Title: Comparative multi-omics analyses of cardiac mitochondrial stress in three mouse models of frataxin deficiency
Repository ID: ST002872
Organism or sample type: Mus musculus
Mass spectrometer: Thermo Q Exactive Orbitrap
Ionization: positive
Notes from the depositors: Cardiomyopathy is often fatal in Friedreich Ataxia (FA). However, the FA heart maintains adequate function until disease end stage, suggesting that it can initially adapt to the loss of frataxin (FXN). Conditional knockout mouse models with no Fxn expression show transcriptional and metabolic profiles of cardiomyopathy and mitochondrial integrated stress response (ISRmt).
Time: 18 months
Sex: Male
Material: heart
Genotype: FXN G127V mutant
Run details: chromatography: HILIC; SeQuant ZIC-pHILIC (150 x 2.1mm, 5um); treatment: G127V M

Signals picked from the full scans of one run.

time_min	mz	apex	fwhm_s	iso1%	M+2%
7.77	284.071	3.1e4	12	-	-
7.77	365.128	2.8e4	8	-	-
7.77	97.991	2.2e4	18	-	-
7.79	194.022	8.5e4	14	-	-
7.79	487.179	6.8e4	10	-	-
7.79	282.049	5.9e4	12	-	-
7.79	158.118	4.6e4	68	-	-
7.79	159.092	4.6e4	14	-	-
7.79	304.070	4.3e4	17	-	-
7.79	193.144	3.7e4	86	-	-
7.79	392.095	3.5e4	8	-	-
7.79	336.034	3.2e4	13	-	-
7.79	132.081	3.0e4	12	-	-
7.79	207.124	3.0e4	65	-	-
7.81	311.035	1.1e5	12	-	-
7.81	151.058	4.2e4	13	-	-
7.81	273.075	4.0e4	10	-	-
7.81	295.057	3.2e4	10	-	-
7.81	288.093	2.8e4	13	-	-
7.81	337.056	2.7e4	8	-	-
7.81	202.015	2.7e4	12	-	-
7.81	300.032	2.7e4	9	-	-
7.81	142.035	2.5e4	43	-	-
7.81	208.133	2.3e4	29	-	-
7.84	104.053	1.9e5	13	-	-
7.84	224.113	1.4e5	19	-	-
7.84	270.058	1.1e5	14	-	-
7.84	123.092	6.1e4	38	-	-
7.84	248.027	5.7e4	13	-	-
7.84	153.090	3.8e4	45	-	-
7.84	314.009	3.6e4	12	-	-
7.84	234.046	3.2e4	8	-	-
7.86	180.033	3.2e5	15	-	-
7.86	232.049	1.7e5	14	-	-
7.86	289.053	1.1e5	14	-	-
7.86	230.140	9.9e4	76	-	-
7.86	270.008	4.7e4	13	-	-
7.86	352.011	4.2e4	14	-	-
7.86	223.996	2.8e4	13	-	-
7.86	165.044	2.4e4	24	-	-
7.86	412.020	2.4e4	12	-	-
7.86	359.038	2.4e4	8	-	-
7.88	254.031	1.1e5	14	-	-
7.88	128.082	3.2e4	70	-	-
7.88	145.134	3.2e4	67	-	-
7.88	325.019	2.6e4	15	-	-
7.88	188.092	2.5e4	18	-	-
7.88	186.149	2.4e4	5	-	-
7.88	207.028	2.3e4	9	-	-
7.88	322.081	2.2e4	12	-	-
7.90	150.066	3.1e4	13	-	-
7.92	181.035	4.9e4	35	-	-
7.92	160.108	3.1e4	25	-	-
7.92	173.092	2.4e4	10	-	-
7.92	106.086	2.3e4	46	-	-
7.94	141.066	1.5e5	32	-	-
7.94	103.123	5.1e4	25	-	-
7.94	113.035	2.7e4	62	-	-
7.94	132.138	2.6e4	18	-	-
7.94	222.066	2.4e4	23	-	-
7.94	241.167	2.2e4	14	-	-
7.96	353.001	6.3e4	27	-	-
7.96	195.123	6.2e4	81	-	-
7.96	272.197	3.1e4	8	-	-
7.96	165.058	2.5e4	13	-	-
7.96	124.051	2.2e4	22	-	-
7.99	282.120	1.0e5	21	-	-
7.99	227.087	2.6e4	21	-	-
7.99	175.108	2.4e4	15	-	-
8.01	292.992	1.2e5	22	-	-
8.01	118.123	3.2e4	62	-	-
8.01	358.012	3.0e4	16	-	-
8.01	89.115	2.6e4	59	-	-
8.03	236.038	2.7e5	24	13	17
8.03	277.015	8.1e4	22	-	-
8.03	327.018	4.4e4	21	-	-
8.03	371.007	3.9e4	19	-	-
8.03	330.060	3.9e4	11	-	-
8.03	191.081	2.9e4	70	-	-
8.03	465.014	2.7e4	16	-	-
8.03	198.124	2.5e4	15	-	-
8.05	244.111	2.3e5	14	12	-
8.05	200.122	1.0e5	14	-	-
8.05	398.989	5.5e4	20	-	-
8.05	302.117	5.3e4	12	-	-
8.05	368.978	4.9e4	25	-	-
8.05	238.987	4.5e4	36	-	-
8.05	239.139	4.2e4	80	-	-
8.05	114.070	3.4e4	18	-	-
8.05	250.981	3.2e4	16	-	-
8.05	141.048	2.9e4	11	-	-
8.05	259.123	2.7e4	7	-	-
8.05	266.093	2.5e4	8	-	-
8.05	372.045	2.4e4	20	-	-
8.05	374.995	2.2e4	11	-	-
8.07	160.133	1.3e5	15	-	-
8.07	323.003	6.7e4	17	-	-
8.07	188.128	5.2e4	43	-	-
8.07	105.074	4.6e4	21	-	-
8.07	229.173	3.2e4	14	-	-
8.09	383.011	1.0e5	21	21	-
8.09	190.107	8.1e4	56	-	-
8.09	193.119	6.9e4	16	-	-
8.09	369.028	6.9e4	24	-	-
8.09	140.045	2.8e4	49	-	-
8.09	382.027	2.5e4	12	-	-
8.11	120.102	1.4e5	17	-	-
8.11	307.025	6.5e4	20	-	-
8.11	252.065	5.0e4	21	-	-
8.11	339.133	5.0e4	15	-	-
8.11	211.039	4.9e4	19	-	-
8.13	252.016	2.4e5	22	-	-
8.13	194.085	5.8e4	57	-	-
8.13	328.002	5.3e4	24	-	-
8.13	282.025	3.1e4	15	-	-
8.13	235.093	3.1e4	10	-	-
8.13	174.076	3.0e4	75	-	-
8.13	359.017	2.6e4	19	-	-
8.15	131.082	1.3e5	67	-	-
8.15	182.118	1.1e5	48	-	-
8.15	230.033	5.5e4	22	-	-
8.15	269.081	3.7e4	14	-	-
8.15	305.163	2.9e4	12	-	-
8.15	228.090	2.7e4	7	-	-
8.15	210.989	2.6e4	12	-	-
8.15	151.050	2.6e4	29	-	-
8.15	243.065	2.3e4	17	-	-
8.17	135.003	1.5e5	24	-	-
8.17	166.108	1.3e5	17	-	-
8.17	217.119	4.3e4	15	-	-
8.17	312.024	2.9e4	19	-	-
8.17	186.149	2.5e4	10	-	-
8.19	353.051	8.2e4	22	-	-
8.19	195.011	5.8e4	24	-	-
8.19	257.074	5.6e4	19	-	-
8.19	413.022	3.4e4	16	-	-
8.19	147.077	2.9e4	85	-	-
8.19	330.035	2.5e4	19	-	-
8.21	187.108	1.3e5	15	-	-
8.21	311.040	6.9e4	21	-	-
8.21	219.134	3.9e4	11	-	-
8.21	271.064	3.7e4	12	-	-
8.21	295.063	3.1e4	20	-	-
8.21	234.133	2.7e4	14	-	-
8.21	206.102	2.4e4	7	-	-
8.23	216.123	2.0e5	14	12	-
8.23	112.087	3.3e4	65	-	-
8.23	227.061	3.3e4	91	-	-
8.23	127.061	2.6e4	46	-	-
8.26	94.065	2.0e5	21	-	-
8.26	265.059	1.3e5	14	-	-
8.26	249.082	1.1e5	14	-	-
8.26	155.082	6.8e4	91	-	-
8.26	246.095	6.4e4	15	-	-
8.26	213.123	4.0e4	49	-	-
8.26	287.041	3.9e4	12	-	-
8.28	153.102	3.5e4	83	-	-
8.28	156.102	3.2e4	86	-	-
8.28	136.049	2.6e4	10	-	-
8.30	103.131	4.3e4	148	-	-
8.30	201.123	3.9e4	67	-	-
8.32	215.223	1.6e5	66	-	-
8.32	189.073	1.6e5	12	-	-
8.32	206.046	1.1e5	14	-	-
8.32	176.165	7.1e4	16	-	-
8.32	118.082	5.9e4	14	-	-
8.32	304.062	5.5e4	12	-	-
8.32	160.145	3.9e4	11	-	-
8.32	267.134	3.5e4	7	-	-
8.32	118.090	3.5e4	12	-	-
8.32	228.028	3.2e4	11	-	-
8.32	309.060	3.1e4	6	-	-
8.32	344.984	2.8e4	34	-	-
8.32	125.025	2.6e4	37	-	-
8.34	241.103	1.6e5	12	-	-
8.34	215.139	1.4e5	14	-	-
8.34	263.085	1.1e5	14	-	-
8.34	203.223	1.1e5	63	-	-
8.34	257.081	9.4e4	14	-	-
8.34	103.087	7.0e4	88	-	-
8.34	116.065	5.4e4	10	-	-
8.34	122.547	5.1e4	10	-	-
8.34	241.130	3.4e4	11	-	-
8.34	136.039	3.0e4	86	-	-
8.34	339.071	2.7e4	7	-	-
8.34	181.039	2.5e4	21	-	-
8.34	160.181	2.3e4	7	-	-
8.36	227.223	6.2e4	71	-	-
8.36	301.106	5.1e4	12	-	-
8.36	320.039	4.9e4	14	-	-
8.36	214.056	4.3e4	27	-	-
8.36	268.061	4.1e4	12	-	-
8.36	140.070	3.1e4	14	-	-
8.36	114.070	2.8e4	14	-	-
8.36	297.060	2.2e4	11	-	-
8.38	192.074	1.4e5	12	-	-
8.38	158.165	1.2e5	57	-	-
8.38	116.075	1.0e5	14	-	-
8.38	186.087	7.3e4	10	-	-
8.38	164.144	4.6e4	92	-	-
8.38	181.022	4.2e4	34	-	-
8.38	162.050	4.2e4	15	-	-
8.38	286.033	4.1e4	16	-	-
8.38	129.139	3.9e4	62	-	-
8.38	119.083	3.8e4	10	-	-
8.38	146.980	3.7e4	62	-	-
8.38	380.048	3.5e4	17	-	-
8.38	263.136	3.5e4	12	-	-
8.38	80.948	2.6e4	36	-	-
8.38	119.016	2.6e4	6	-	-
8.38	178.086	2.5e4	44	-	-
8.40	306.081	2.5e5	10	10	-
8.40	70.065	1.6e5	14	-	-
8.40	279.063	1.1e5	14	-	-
8.40	157.097	9.6e4	17	-	-
8.40	322.055	6.8e4	9	-	-
8.40	242.152	6.3e4	11	-	-
8.40	198.087	4.3e4	11	-	-
8.40	145.097	3.8e4	92	-	-
8.40	312.123	3.6e4	7	-	-
8.40	250.051	3.5e4	7	-	-
8.40	318.024	3.5e4	15	-	-
8.40	182.093	3.3e4	32	-	-
8.40	147.169	3.2e4	67	-	-
8.40	172.116	3.1e4	40	-	-
8.40	139.997	3.0e4	67	-	-
8.40	195.088	2.7e4	72	-	-
8.40	193.002	2.5e4	24	-	-
8.40	206.992	2.4e4	29	-	-
8.40	173.092	2.3e4	11	-	-
8.42	152.057	2.8e5	17	-	-
8.42	252.083	3.7e4	11	-	-
8.42	378.032	3.1e4	11	-	-
8.42	188.092	2.8e4	29	-	-
8.42	106.046	2.3e4	49	-	-
8.44	174.149	1.1e5	14	-	-
8.44	117.068	5.1e4	12	-	-
8.44	164.092	4.0e4	20	-	-
8.44	203.139	4.0e4	10	-	-
8.44	198.061	3.2e4	11	-	-
8.44	241.079	3.1e4	14	-	-
8.46	219.098	1.1e5	11	-	-
8.46	214.039	9.7e4	12	-	-
8.46	277.047	9.6e4	15	-	-
8.46	261.070	7.5e4	15	-	-
8.46	172.133	4.4e4	53	-	-
8.46	102.034	3.2e4	17	-	-
8.46	222.066	2.9e4	21	-	-
8.46	242.062	2.8e4	10	-	-
8.46	231.171	2.7e4	10	-	-
8.46	186.034	2.3e4	22	-	-
8.46	196.004	2.2e4	10	-	-
8.48	239.088	2.1e5	15	16	-
8.48	209.079	4.7e4	41	-	-
8.48	256.068	4.5e4	10	-	-
8.48	183.033	3.7e4	88	-	-
8.48	296.042	3.1e4	11	-	-
8.48	239.128	2.8e4	15	-	-
8.48	200.042	2.3e4	15	-	-
8.48	337.055	2.2e4	9	-	-
8.50	98.975	7.2e4	83	-	-
8.50	258.040	6.2e4	11	-	-
8.50	235.066	4.0e4	14	-	-
8.50	134.071	3.9e4	73	-	-
8.50	133.076	3.1e4	49	-	-
8.50	220.043	3.0e4	12	-	-
8.50	178.050	2.8e4	15	-	-
8.50	282.031	2.5e4	20	-	-
8.52	207.081	1.3e5	21	-	-
8.52	307.063	5.8e4	24	-	-
8.52	302.046	4.7e4	11	-	-
8.52	832.239	3.3e4	16	70	-
8.52	89.115	2.8e4	14	-	-
8.52	161.092	2.4e4	10	-	-
8.52	218.154	2.3e4	20	-	-
8.54	229.139	1.9e5	16	-	-
8.54	104.992	1.7e5	88	-	-
8.54	199.001	9.2e4	43	-	-
8.54	239.106	4.0e4	6	-	-
8.54	181.097	3.6e4	77	-	-
8.54	196.035	3.5e4	40	-	-
8.54	140.071	3.3e4	20	-	-
8.54	158.996	3.0e4	19	-	-
8.54	295.045	2.9e4	9	-	-
8.54	144.048	2.7e4	14	-	-
8.54	104.114	2.7e4	9	-	-
8.57	198.010	4.0e4	19	-	-
8.57	83.058	3.9e4	37	-	-
8.57	142.050	3.4e4	80	-	-
8.57	207.028	2.9e4	20	-	-
8.57	163.087	2.9e4	51	-	-
8.57	189.018	2.9e4	15	-	-
8.57	251.044	2.5e4	16	-	-
8.59	164.074	8.3e4	14	-	-
8.59	218.033	6.1e4	24	-	-
8.59	147.047	6.0e4	14	-	-
8.59	269.044	5.8e4	9	-	-
8.59	168.025	4.4e4	16	-	-
8.59	148.114	4.1e4	16	-	-
8.59	317.085	3.2e4	10	-	-
8.59	203.126	2.9e4	49	-	-
8.61	105.104	1.1e5	16	-	-
8.61	142.086	1.0e5	19	-	-
8.61	158.013	7.4e4	90	-	-
8.61	140.082	5.4e4	85	-	-
8.61	201.027	4.3e4	42	-	-
8.61	292.070	3.9e4	10	-	-
8.61	253.067	3.8e4	10	-	-
8.61	340.021	3.7e4	10	-	-
8.61	180.066	3.1e4	92	-	-
8.61	283.009	3.0e4	16	-	-
8.63	209.052	1.1e5	24	-	-
8.63	297.991	1.1e5	31	24	-
8.63	404.993	5.9e4	21	-	-
8.63	179.054	5.9e4	35	-	-
8.63	215.158	4.8e4	34	-	-
8.63	148.994	4.7e4	21	-	-
8.63	126.022	4.3e4	105	-	-
8.63	294.093	3.9e4	10	-	-
8.63	270.202	3.6e4	9	-	-
8.63	325.038	3.4e4	15	-	-
8.63	342.976	3.3e4	15	-	-
8.63	150.078	3.2e4	11	-	-
8.63	685.203	3.1e4	12	-	-
8.63	368.149	2.8e4	9	-	-
8.63	146.980	2.4e4	9	-	-
8.65	225.030	2.9e5	26	9	-
8.65	207.078	2.4e5	151	-	-
8.65	229.136	1.0e5	17	-	-
8.65	116.143	7.9e4	82	-	-
8.65	223.008	7.2e4	38	-	-
8.65	218.103	4.9e4	88	-	-
8.65	243.184	4.5e4	10	-	-
8.65	224.051	4.2e4	19	-	-
8.65	221.021	3.6e4	14	-	-
8.65	326.999	3.4e4	26	-	-
8.65	190.144	3.4e4	11	-	-
8.65	76.076	3.3e4	11	-	-
8.65	165.066	3.3e4	21	-	-
8.65	153.077	3.1e4	10	-	-
8.65	242.115	3.1e4	9	-	-
8.65	186.043	3.1e4	14	-	-
8.65	206.067	3.0e4	75	-	-
8.65	212.986	3.0e4	16	-	-
8.65	348.039	2.8e4	16	-	-
8.65	283.027	2.8e4	21	-	-
8.65	211.050	2.8e4	11	-	-
8.65	96.056	2.4e4	10	-	-
8.67	184.045	2.2e5	48	-	-
8.67	339.018	2.1e5	35	-	-
8.67	185.021	2.0e5	137	-	-
8.67	224.088	1.2e5	41	-	-
8.67	322.006	8.4e4	25	-	-
8.67	240.066	8.2e4	33	-	-
8.67	107.967	7.9e4	33	-	-
8.67	122.096	7.7e4	98	-	-
8.67	181.020	6.6e4	35	-	-
8.67	100.039	4.5e4	94	-	-
8.67	165.044	3.5e4	17	-	-
8.67	98.060	2.7e4	17	-	-
8.67	128.046	2.5e4	6	-	-
8.67	249.001	2.4e4	11	-	-
8.67	298.986	2.4e4	10	-	-
8.69	281.030	2.0e5	27	-	-
8.69	379.994	1.3e5	22	-	-
8.69	297.007	1.1e5	25	-	-
8.69	254.996	8.1e4	20	-	-
8.69	265.956	6.4e4	22	-	-
8.69	266.006	6.1e4	26	-	-
8.69	223.052	5.6e4	97	-	-
8.69	197.059	5.2e4	6	-	-
8.69	337.983	4.5e4	16	-	-
8.69	382.968	4.1e4	11	-	-
8.69	156.138	3.7e4	7	-	-
8.69	288.030	3.3e4	26	-	-
8.71	183.062	2.8e5	84	16	-
8.71	206.028	2.7e5	33	-	-
8.71	323.040	2.3e5	29	19	-
8.71	124.024	2.0e5	150	-	-
8.71	242.053	1.5e5	50	-	-
8.71	143.082	1.5e5	12	-	-
8.71	364.017	1.4e5	21	-	-
8.71	226.048	1.2e5	102	-	-
8.71	184.003	1.1e5	25	-	-
8.71	265.053	8.1e4	17	-	-
8.71	179.995	8.0e4	27	-	-
8.71	223.042	6.6e4	20	-	-
8.71	338.967	6.4e4	20	-	-
8.71	340.997	6.3e4	22	-	-
8.71	220.971	5.9e4	6	-	-
8.71	245.043	5.6e4	24	-	-
8.71	204.995	5.2e4	81	-	-
8.71	260.044	4.6e4	31	-	-
8.71	147.092	3.8e4	7	-	-
8.71	145.134	3.0e4	12	-	-
8.73	262.982	2.5e5	30	-	-
8.73	239.019	1.9e5	29	-	-
8.73	332.254	1.9e5	17	19	-
8.73	227.070	1.1e5	70	-	-
8.73	304.008	9.2e4	19	-	-
